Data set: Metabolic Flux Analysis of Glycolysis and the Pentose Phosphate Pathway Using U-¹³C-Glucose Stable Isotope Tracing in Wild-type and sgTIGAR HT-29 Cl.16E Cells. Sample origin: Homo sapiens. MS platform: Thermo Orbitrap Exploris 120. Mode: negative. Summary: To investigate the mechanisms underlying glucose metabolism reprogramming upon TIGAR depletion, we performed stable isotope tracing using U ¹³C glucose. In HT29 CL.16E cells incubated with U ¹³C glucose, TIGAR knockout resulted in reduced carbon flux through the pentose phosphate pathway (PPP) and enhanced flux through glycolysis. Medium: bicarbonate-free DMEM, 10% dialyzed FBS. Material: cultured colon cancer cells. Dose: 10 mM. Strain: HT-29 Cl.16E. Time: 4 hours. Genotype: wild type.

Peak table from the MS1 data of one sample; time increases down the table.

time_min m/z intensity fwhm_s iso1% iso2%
2.21 168.9894 3.3e5 6 - -
2.21 89.0244 2.5e5 15 - -
2.21 411.1411 2.2e5 4 27 23
2.21 493.1444 1.8e5 4 - -
2.22 702.1997 3.6e5 4 38 -
2.22 203.0866 3.4e5 4 - -
2.22 160.9355 3.0e5 16 - -
2.22 88.0404 2.4e5 24 - -
2.22 600.1165 1.9e5 5 26 -
2.22 134.8947 1.8e5 8 - -
2.22 398.1569 1.8e5 3 - -
2.22 112.0517 3.6e5 4 - -
2.23 597.1419 3.7e5 5 - -
2.23 322.0609 3.3e5 6 - -
2.23 328.0779 2.8e5 7 - -
2.23 134.0472 2.1e5 46 - -
2.24 410.0809 3.4e5 8 - -
2.25 492.0841 2.6e5 8 - -
2.26 223.0201 1.7e5 5 - -
2.27 387.0261 1.8e5 4 12 -
2.27 143.9915 4.0e5 6 - -
2.27 305.0231 2.7e5 4 - -
2.30 317.1483 4.7e5 5 24 -
2.30 112.0517 3.5e5 8 - -
2.30 294.0935 2.7e5 7 - -
2.31 243.0623 4.5e5 3 11 -
2.32 272.0990 5.9e5 5 - -
2.32 147.0452 5.4e5 3 - -
2.32 116.9286 4.6e5 6 - -
2.32 89.0244 2.8e5 7 - -
2.32 188.0460 5.2e5 3 10 41
2.32 208.0649 2.8e5 4 - -
2.32 425.1756 2.3e5 4 27 -
2.32 441.1531 1.8e5 4 25 -
2.33 365.1669 8.4e5 4 18 -
2.33 529.1732 4.5e5 5 24 -
2.33 600.2466 4.4e5 3 24 -
2.33 518.2436 4.4e5 3 - -
2.33 215.0650 1.9e6 5 - -
2.33 202.0788 6.7e5 4 - -
2.33 299.1379 3.5e5 4 12 11
2.33 293.1755 2.2e5 5 23 -
2.34 447.1701 7.2e5 4 20 -
2.34 203.0866 3.9e5 4 - -
2.34 436.2405 3.6e5 3 28 -
2.34 253.1445 3.5e5 5 15 -
2.34 343.1724 3.3e5 4 19 -
2.34 359.1500 2.7e5 3 - -
2.34 377.1226 1.9e5 4 - -
2.34 209.1547 6.2e5 4 - -
2.34 288.0766 4.9e5 5 16 -
2.34 168.9894 3.1e5 9 - -
2.34 378.1205 2.9e5 4 16 -
2.34 682.2497 2.1e5 4 24 -
2.34 120.0316 2.1e5 21 - -
2.35 376.0965 3.9e5 7 - -
2.35 114.0561 2.9e5 9 10 -
2.35 354.1020 2.0e5 6 13 -
2.36 209.1547 5.1e5 2 20 -
2.36 611.1761 1.7e5 5 - -
2.37 217.0030 1.1e6 2 - -
2.37 458.0997 2.8e5 7 19 -
2.38 178.0509 2.7e5 4 - -
2.38 128.0354 1.9e5 9 - -
2.39 85.0043 4.5e5 7 - -
2.40 223.0201 2.4e5 5 - -
2.40 387.0261 2.2e5 4 13 -
2.41 217.0030 1.2e6 15 - -
2.41 305.0231 3.5e5 4 11 -
2.41 168.9894 2.5e5 7 - -
2.41 143.9915 4.7e5 4 - -
2.41 119.9470 2.7e5 5 - -
2.41 116.9725 2.0e5 4 - -
2.42 128.0354 1.7e5 5 - -
2.43 216.9901 1.7e6 1 - -
2.43 131.0907 5.5e5 4 - -
2.43 134.8947 1.8e5 3 - -
2.44 143.9915 3.8e5 4 - -
2.44 318.0006 1.9e5 5 - -
2.44 181.0506 2.0e5 4 - -
2.44 235.9975 1.8e5 5 - -
2.44 214.0156 1.2e6 2 - -
2.44 85.0043 4.1e5 3 - -
2.44 189.9711 3.7e5 2 - -
2.44 89.0244 2.1e5 3 - -
2.44 168.0246 2.0e5 1 - -
2.46 214.0156 1.2e6 1 8 6
2.46 117.9581 2.2e5 5 - -
2.46 189.9711 4.7e5 2 - -
2.46 289.0100 2.5e5 5 - -
2.46 451.0203 1.8e5 4 - -
2.47 164.0717 6.2e5 3 - -
2.47 274.0242 2.1e5 6 13 19
2.47 390.9991 1.9e5 5 10 -
2.48 134.8947 2.8e5 11 - -
2.48 166.0179 6.9e5 3 9 5
2.49 168.0247 4.6e5 4 - -
2.49 164.0717 6.3e5 3 - -
2.49 212.0904 1.6e6 1 - -
2.49 134.0083 3.7e5 6 - -
2.51 293.1755 2.0e5 6 28 -
2.51 367.0922 2.2e5 3 - -
2.52 116.9286 4.8e5 12 - -
2.52 288.0766 3.4e5 5 - -
2.52 203.0862 3.3e5 6 - -
2.52 447.1701 2.8e5 4 20 -
2.52 312.0384 1.8e5 3 - -
2.52 157.0367 5.8e5 2 - -
2.52 209.1547 5.3e5 7 - -
2.52 188.0460 3.1e5 4 - -
2.52 168.9894 2.9e5 6 - -
2.52 126.9050 1.7e5 15 - -
2.53 365.1669 3.6e5 3 23 -
2.53 272.0990 3.6e5 5 18 24
2.53 119.9470 3.2e5 4 - -
2.53 343.1723 2.4e5 3 - -
2.53 299.1378 1.9e5 3 - -
2.53 215.0649 7.3e5 5 - -
2.53 111.0200 4.8e5 4 - -
2.53 253.1445 2.9e5 6 - -
2.53 520.1671 1.8e5 5 30 -
2.53 194.9058 1.7e5 4 - -
2.53 202.0788 8.2e5 5 - -
2.53 213.0938 2.2e5 4 15 -
2.54 356.1591 6.9e5 3 20 -
2.54 378.1410 1.8e5 3 18 -
2.54 358.0842 4.6e5 4 17 -
2.54 85.0043 3.7e5 8 - -
2.55 438.1623 2.4e5 3 27 -
2.55 74.0247 1.9e5 2 - -
2.55 288.0602 5.9e5 4 15 -
2.55 159.0928 3.6e5 4 13 -
2.55 116.0506 3.6e5 4 11 -
2.55 261.0412 3.5e5 4 18 40
2.56 204.0859 1.3e6 4 - -
2.56 429.1543 3.9e5 3 27 -
2.56 112.0517 3.6e5 6 - -
2.56 158.9391 2.0e5 29 - -
2.57 285.0855 7.7e5 4 18 -
2.57 225.0645 6.3e5 4 13 -
2.57 307.0676 4.1e5 3 15 -
2.58 119.9470 3.1e5 2 - -
2.59 131.0907 7.7e5 2 - -
2.59 145.0529 3.6e5 1 - -
2.60 164.0717 4.6e5 5 - -
2.61 85.0043 3.7e5 2 - -
2.61 125.0356 2.1e5 1 - -
2.63 233.0859 2.6e5 2 - -
2.63 201.0255 1.3e6 14 - -
2.63 143.9914 4.0e5 4 - -
2.63 315.0810 2.0e5 4 - -
2.63 301.0903 1.5e6 4 - -
2.64 217.1094 8.6e5 1 - -
2.64 235.9737 3.6e5 56 - -
2.64 87.0564 2.7e5 4 - -
2.65 238.0947 1.9e6 4 17 6
2.65 274.0714 1.1e6 4 15 31
2.65 125.0357 4.8e5 3 - -
2.65 302.0936 2.7e5 4 - -
2.65 117.0580 2.2e5 3 - -
2.65 217.0030 1.4e6 2 - -
2.65 132.0125 7.2e5 5 - -
2.65 115.0513 6.7e5 4 8 -
2.65 152.0023 5.6e5 1 - -
2.65 366.0976 5.4e5 2 15 6
2.65 305.0231 4.7e5 9 11 -
2.65 101.0356 2.3e5 3 - -
2.65 371.1144 1.8e5 2 - -
2.65 84.0091 1.8e5 4 - -
2.66 153.0669 3.2e5 2 - -
2.66 112.0517 3.4e5 4 - -
2.67 263.0972 6.7e5 6 14 -
2.67 289.1307 5.9e5 2 17 -
2.67 132.0125 5.7e5 3 8 -
2.67 223.0200 3.4e5 10 - -
2.67 387.0261 3.2e5 9 - -
2.67 116.9725 2.6e5 7 - -
2.67 247.1201 1.8e5 4 19 -
2.67 217.1095 1.4e6 4 12 -
2.67 222.0983 9.5e5 4 12 -
2.67 153.0670 3.2e5 2 - -
2.67 147.0676 2.5e5 3 12 -
2.67 168.9893 2.3e5 6 - -
2.67 283.0286 1.9e5 10 15 23
2.68 283.1036 2.0e5 4 17 -
2.68 258.0750 7.0e5 3 9 32
2.68 233.0864 4.8e5 5 - -
2.68 285.0939 2.3e5 4 11 -
2.69 203.0231 2.3e5 32 - -
2.69 143.9915 3.6e5 7 - -
2.70 201.0255 1.5e6 10 - -
2.71 116.9725 2.4e5 6 - -
2.72 85.0043 3.5e5 2 - -
2.72 88.0404 2.2e5 21 - -
2.75 128.0354 6.7e5 4 7 6
2.75 206.0024 4.6e5 4 8 33
2.75 290.0555 1.8e5 4 14 -
2.76 319.0768 9.9e5 3 11 10
2.76 100.0404 2.3e5 4 - -
2.76 476.0561 2.0e5 5 - -
2.76 230.0469 1.6e6 4 8 5
2.76 233.0214 1.6e6 4 6 5
2.76 312.0500 2.1e5 4 - -
2.77 134.8947 2.8e5 7 - -
2.77 394.0529 2.6e5 4 - -
2.77 89.0244 9.2e5 1 - -
2.77 143.9915 3.2e5 1 - -
2.78 151.0612 2.7e5 3 - -
2.79 171.0275 2.7e5 1 - -
2.80 186.0453 4.7e5 1 - -
2.80 263.0675 1.9e5 2 - -
2.80 201.0380 6.8e5 1 - -
2.80 174.9570 3.6e5 2 - -
2.80 260.0574 3.5e5 2 10 -
2.80 207.0579 2.6e5 1 - -
2.81 171.9469 5.7e5 6 - -
2.81 192.0656 1.1e6 1 - -
2.81 191.0552 6.1e5 1 - -
2.81 171.0149 2.7e5 9 - -
2.81 168.9893 2.3e5 1 - -
2.81 188.0453 1.7e6 1 - -
2.81 177.0120 4.2e5 7 - -
2.82 78.9189 9.7e5 1 - -
2.82 164.0717 3.9e5 9 - -
2.82 174.0020 7.2e5 5 - -
2.82 91.0293 4.8e5 1 - -
2.82 188.0521 2.2e5 2 - -
2.83 189.0487 1.1e6 4 - -
2.83 207.0582 1.0e6 4 - -
2.83 165.8944 2.8e5 3 - -
2.83 176.9726 2.0e5 2 - -
2.83 87.0088 6.3e5 4 - -
2.83 118.0308 5.4e5 4 - -
2.83 224.0223 5.0e5 4 - -
2.83 221.0123 4.9e5 3 - -
2.83 163.8965 3.3e5 3 - -
2.83 334.1305 1.7e5 4 - -
2.84 80.9168 1.6e6 3 - -
2.84 298.0295 6.2e5 2 - -
2.84 94.0387 5.5e5 4 - -
2.84 74.0239 5.1e5 4 - -
2.84 90.0188 4.7e5 4 - -
2.84 300.0275 4.7e5 2 - -
2.84 318.1346 2.6e5 3 - -
2.84 86.0247 1.8e5 24 - -
2.84 78.9189 1.6e6 2 - -
2.84 276.0620 5.9e5 3 - -
2.84 85.0043 4.8e5 11 - -
2.84 281.0990 4.2e5 3 - -
2.84 174.0375 3.7e5 4 - -
2.84 244.0998 2.9e5 3 - -
2.84 412.1201 2.2e5 3 - -
2.85 316.1209 1.7e6 3 14 -
2.85 333.1272 1.3e6 3 - -
2.85 319.1310 9.0e5 3 - -
2.85 300.1065 7.4e5 4 - -
2.85 226.0892 5.9e5 2 - -
2.85 315.1246 4.3e5 2 - -
2.85 192.0562 3.6e5 4 - -
2.85 544.1736 2.7e5 2 - -
2.85 517.1546 2.7e5 2 - -
2.85 240.0854 2.5e5 3 - -
2.85 442.1307 2.1e5 3 - -
2.85 99.9258 1.9e5 2 - -
2.85 227.0325 1.9e5 3 - -
2.85 203.0866 1.3e6 4 - -
2.85 459.1960 1.2e6 2 22 -
2.85 71.0139 9.3e5 4 - -
2.85 318.0287 9.1e5 3 - -
2.85 246.9781 4.3e5 5 - -
2.85 219.1006 3.3e5 2 - -
2.85 173.9626 3.3e5 5 - -
2.85 481.1777 3.2e5 2 - -
2.85 168.9894 3.1e5 11 - -
2.85 445.1409 2.6e5 3 - -
2.85 320.0115 2.3e5 2 - -
2.85 133.0611 2.0e5 4 - -
2.85 174.0250 2.0e5 6 - -
2.85 445.1997 2.0e5 2 - -
2.85 220.0221 1.9e5 3 - -
2.85 322.0772 1.8e5 2 - -
2.85 195.0663 1.8e5 2 - -
2.86 203.0822 4.5e5 4 - -
2.86 201.0710 4.2e5 4 - -
2.86 135.0678 3.2e5 4 - -
2.86 114.0245 2.1e5 4 - -
2.86 115.0207 7.8e5 5 - -
2.86 243.9681 3.7e5 3 - -
2.86 247.0136 2.5e5 7 - -
2.86 134.0473 2.6e5 8 - -
2.86 278.0591 2.5e5 4 - -
2.87 277.0737 5.8e5 7 - -
2.87 91.0505 4.8e5 4 - -
2.87 280.0837 3.2e5 8 - -
2.88 130.0510 3.6e5 5 - -
2.88 171.0275 7.7e5 6 - -
2.88 112.0517 4.2e5 18 - -
2.89 174.0375 4.4e5 5 - -
2.90 254.0395 2.1e5 4 - -
2.90 174.9570 3.0e5 2 - -
2.90 119.9470 4.0e5 4 - -
2.91 171.0275 5.7e5 4 - -
2.91 143.9914 3.6e5 3 - -
2.92 179.0561 7.6e5 3 - -
2.92 119.9470 3.9e5 2 - -
2.92 73.0295 2.1e5 3 - -
2.93 116.9725 2.5e5 3 - -
2.94 103.0401 2.5e5 2 - -
2.94 164.0717 2.8e5 11 - -
2.94 126.9050 2.0e5 11 - -
2.95 73.0295 3.0e5 3 - -
2.95 179.0561 9.4e5 2 - -
2.95 119.9470 3.9e5 2 - -
2.95 221.0529 3.0e5 6 - -
2.95 113.0245 2.2e5 6 - -
2.96 215.0328 1.2e6 5 - -
2.96 367.1053 9.5e5 4 15 3
2.96 217.0298 4.3e5 6 8 -
2.96 373.1254 4.1e5 4 7 -
2.96 366.1089 2.7e5 4 17 53
2.96 116.9725 2.6e5 3 - -
2.96 85.0043 4.5e5 2 - -
2.96 185.0762 2.2e5 6 - -
2.97 179.0561 9.1e5 2 8 -
2.99 217.0030 1.2e6 6 - -
2.99 305.0231 4.6e5 9 - -
2.99 119.9470 4.0e5 3 - -
3.00 201.0255 1.3e6 8 - -
3.00 143.9915 5.4e5 8 - -
3.00 223.0200 3.0e5 25 - -
3.02 85.0043 5.2e5 3 - -
3.03 119.9470 4.1e5 2 - -
3.03 234.9758 3.3e5 18 - -
3.03 203.0231 2.2e5 12 - -
3.03 283.0287 1.9e5 10 - -
3.04 387.0261 2.9e5 11 - -
3.04 116.9725 3.2e5 6 - -
3.04 134.0472 1.7e5 12 - -
3.04 116.0717 1.8e6 1 - -
3.05 198.0748 8.8e5 1 - -
3.06 201.0492 3.9e5 1 - -
3.07 119.9470 4.2e5 3 - -
3.07 121.9441 1.9e5 25 - -
3.07 139.9845 3.0e5 1 - -
3.07 74.0248 2.6e5 9 - -
3.07 144.0666 2.0e5 2 - -
3.08 88.0404 2.5e5 21 - -
3.08 160.0615 2.7e5 5 11 -
3.09 255.1326 1.0e6 4 14 6
3.09 274.0609 2.8e5 4 - -
3.09 174.0303 2.6e5 2 - -
3.09 223.0284 5.7e5 39 - -
3.09 362.0809 3.5e5 5 13 -
3.09 444.0840 2.6e5 5 - -
3.09 419.1388 2.2e5 4 15 -
3.09 139.9846 5.0e5 2 - -
3.09 258.0833 3.5e5 4 7 19
3.10 201.0493 5.9e5 2 - -
3.10 116.9286 5.4e5 21 - -
3.10 174.0303 2.9e5 3 - -
3.10 280.0779 2.2e5 5 - -
3.11 253.1446 2.1e5 5 - -
3.11 143.9915 5.1e5 2 - -
3.12 134.8947 3.7e5 4 - -
3.12 112.0517 3.0e5 4 - -
3.13 209.1547 3.2e5 2 - -
3.14 143.9915 5.5e5 3 - -
3.14 112.0517 3.0e5 2 - -
3.15 119.9470 4.8e5 2 - -
3.15 168.9894 2.1e5 9 - -
3.17 194.9058 2.0e5 14 - -
3.17 134.8947 4.4e5 5 - -
3.18 91.0585 2.8e5 1 - -
3.18 119.9470 5.2e5 3 - -
3.18 90.0552 8.4e5 2 - -
3.18 89.0518 7.3e5 1 - -
3.18 87.0451 6.4e5 2 - -
3.18 116.9725 3.3e5 5 - -
3.18 112.0517 2.8e5 1 - -
3.18 88.0485 2.6e5 2 - -
3.19 91.0586 7.8e5 1 - -
3.19 168.9894 2.1e5 4 - -
3.19 135.0484 1.9e5 2 9 -
3.20 119.9470 5.8e5 5 - -
3.20 514.6730 2.2e5 18 52 -
3.21 116.0628 7.3e5 1 - -
3.22 116.0628 1.5e6 1 - -
3.22 117.0665 4.3e5 1 - -
3.22 199.0336 2.0e5 1 - -
3.23 196.0591 1.1e6 2 - -
3.24 143.9915 3.9e5 2 - -
3.24 360.0652 2.4e5 5 - -
3.25 92.0345 1.5e6 9 - -
3.25 217.0030 9.4e5 4 - -
3.25 119.0728 8.6e5 2 - -
3.25 198.0658 3.9e5 2 - -
3.25 209.1547 3.3e5 7 - -
3.25 256.0677 3.0e5 5 10 18
3.25 209.0238 2.3e5 3 - -
3.25 253.1080 2.1e5 4 - -
